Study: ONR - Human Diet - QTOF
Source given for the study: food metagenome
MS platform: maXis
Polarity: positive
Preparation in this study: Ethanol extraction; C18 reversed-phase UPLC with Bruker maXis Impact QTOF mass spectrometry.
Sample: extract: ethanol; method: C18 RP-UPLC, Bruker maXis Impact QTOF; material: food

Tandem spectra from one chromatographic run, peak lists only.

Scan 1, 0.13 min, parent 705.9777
644.0093 999
705.9849 221
645.0126 173
602.0149 111
685.9662 73

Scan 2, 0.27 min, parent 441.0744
203.0519 999
80.9472 717
82.9442 244
261.0105 180
135.0016 159
225.0336 137
204.0556 80
116.9911 59
263.0066 45
263.0720 32
158.9959 31
104.9916 29
365.1058 28
165.0120 27
177.0019 24

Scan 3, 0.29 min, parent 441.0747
203.0520 999
80.9472 847
82.9442 305
261.0135 199
135.0030 158
225.0355 152
365.1071 146
244.1208 118
177.0037 112
158.9946 109
219.0171 94
170.9954 85
116.9921 84
204.0628 81
216.1218 80
262.1251 49
439.1498 45
144.9790 44
195.0089 44
98.9715 42
223.0160 40
263.0597 40
165.0124 38
189.0060 38
262.0130 38
130.0875 34
174.9906 32
265.0198 32
162.9878 31
196.1003 29
180.9991 28
226.0368 26
404.1511 26
263.0096 25
249.0254 25

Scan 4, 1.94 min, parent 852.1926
231.1703 999
622.0288 758
72.0805 202
623.0375 164
135.0019 158
232.1743 95
229.1563 95
644.0139 59
540.0137 54
631.3553 49
230.1554 43
185.1694 42

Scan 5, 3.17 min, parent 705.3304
373.1719 999
226.1170 201
374.1750 174
651.2997 88
356.1443 87
276.1206 74
251.1379 73
269.1501 65
621.2863 64
279.1322 52
258.1086 50
644.0123 43
198.1228 38
249.1219 35
287.1606 33
221.1261 32
259.0935 31
227.1189 31
652.2956 30
687.3237 26
622.2887 22
261.1228 21
297.1469 21
375.1786 21

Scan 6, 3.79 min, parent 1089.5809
602.3138 999
471.2196 595
244.0925 362
358.1359 353
603.3168 308
472.2220 135
585.2894 133
359.2285 126
488.2705 108
443.2251 105
228.1345 98
604.3203 65
359.1372 57
584.3027 49
200.1382 48
357.1765 43
586.2928 41
385.1722 41
454.1944 39
339.1653 37
341.1094 34
245.0937 31
489.2760 31
216.0962 30
1041.5668 30
245.1850 30
473.2230 29
226.0826 24
444.2284 24
426.1980 23
498.2556 22
1077.5841 21
311.1718 20

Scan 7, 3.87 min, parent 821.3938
245.1134 999
489.2361 409
279.1356 183
493.2446 128
297.1437 117
246.1163 114
767.3586 99
261.1205 98
490.2361 92
249.1269 80
269.1469 72
505.2468 69
315.1573 68
749.3428 66
392.1833 62
358.1729 61
217.1347 60
376.1849 59
737.3505 55
523.2560 53
465.2457 53
768.3536 47
801.4257 46
738.3580 45
660.3368 43
180.1078 41
216.1230 41
346.1787 41
710.4092 40
494.2423 38
739.3677 37
251.1386 37
280.1354 35
524.2574 35
659.3431 34
804.3973 33

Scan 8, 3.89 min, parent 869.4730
699.3672 999
869.4730 916
355.1611 849
454.2291 742
624.3342 708
226.1181 530
737.4183 433
700.3702 386
525.2665 321
567.3139 290
625.3376 238
738.4222 193
596.3400 177
455.2334 175
356.1638 163
426.2353 137
682.3422 127
709.4244 114
526.2692 95
568.3162 91
372.1882 89
701.3736 85
246.1444 77
597.3436 70
474.2553 67
539.3210 66
198.1238 64
607.3115 63
227.1206 60
497.2727 57
327.1665 54
357.1747 54
243.1447 52
511.2503 52
626.3404 51
115.0857 48

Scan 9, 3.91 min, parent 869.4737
355.1615 999
699.3673 937
454.2296 770
869.4722 764
624.3352 638
226.1180 626
737.4181 384
700.3694 344
525.2667 323
567.3143 307
625.3378 222
455.2324 181
356.1634 174
596.3412 164
738.4206 154
426.2348 136
682.3412 133
709.4243 104
568.3192 101
198.1232 92
526.2712 86
372.1876 82
701.3749 82
357.1730 77
115.0862 73
474.2566 73
227.1212 73
246.1457 72
497.2725 69
327.1663 69
539.3190 66
511.2528 60
597.3420 60
243.1447 52
437.2037 51
396.2248 51

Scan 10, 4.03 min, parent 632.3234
315.1444 999
159.0912 824
414.2135 353
298.1199 343
204.1126 328
170.0598 222
86.0967 211
316.1474 196
187.0852 160
226.0815 141
334.1065 116
185.1655 99
339.1669 96
415.2149 95
299.1216 94
388.1329 93
160.0931 87
287.1490 86
181.0599 82
213.1594 80
318.1445 79
294.1447 78
250.0823 75
311.1722 72
407.2279 70
380.1604 69
200.1396 67
268.0930 65
192.0643 63
369.2079 61
245.1844 61
205.1151 60
228.1318 59
397.1881 57
352.1702 52
527.3022 51

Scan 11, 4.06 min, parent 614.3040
334.1037 999
192.0651 699
220.0596 630
369.2129 506
86.0957 375
419.1930 333
447.1880 299
304.0927 296
402.1660 268
245.1855 266
290.1505 240
321.1550 236
335.1050 229
339.1655 204
449.2394 197
294.1433 184
318.1449 181
226.0806 177
311.1725 168
372.1556 159
306.1088 152
238.1186 135
210.1233 132
304.1308 131
276.0977 126
237.0865 110
370.2167 109
401.1813 109
219.0760 108
193.0671 104
352.1125 104
417.1756 96
289.0824 95
403.1699 92
221.0620 91
164.0704 84

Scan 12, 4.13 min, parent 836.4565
585.3246 999
355.1617 532
454.2302 404
226.1185 374
586.3276 320
755.4300 272
624.3353 251
525.2664 134
756.4330 110
356.1648 98
455.2333 94
625.3375 86
426.2351 73
633.2874 71
732.3570 71
587.3298 63
568.3010 59
198.1234 53
596.3408 49
833.4410 47
279.1343 47
227.1215 45
251.1390 36
526.2691 35
567.3143 34
357.1733 34
115.0862 34
327.1670 34
603.2775 32
757.4375 31
497.2735 30
702.3438 30
733.3581 29
634.2917 26
834.4438 25
258.1087 25
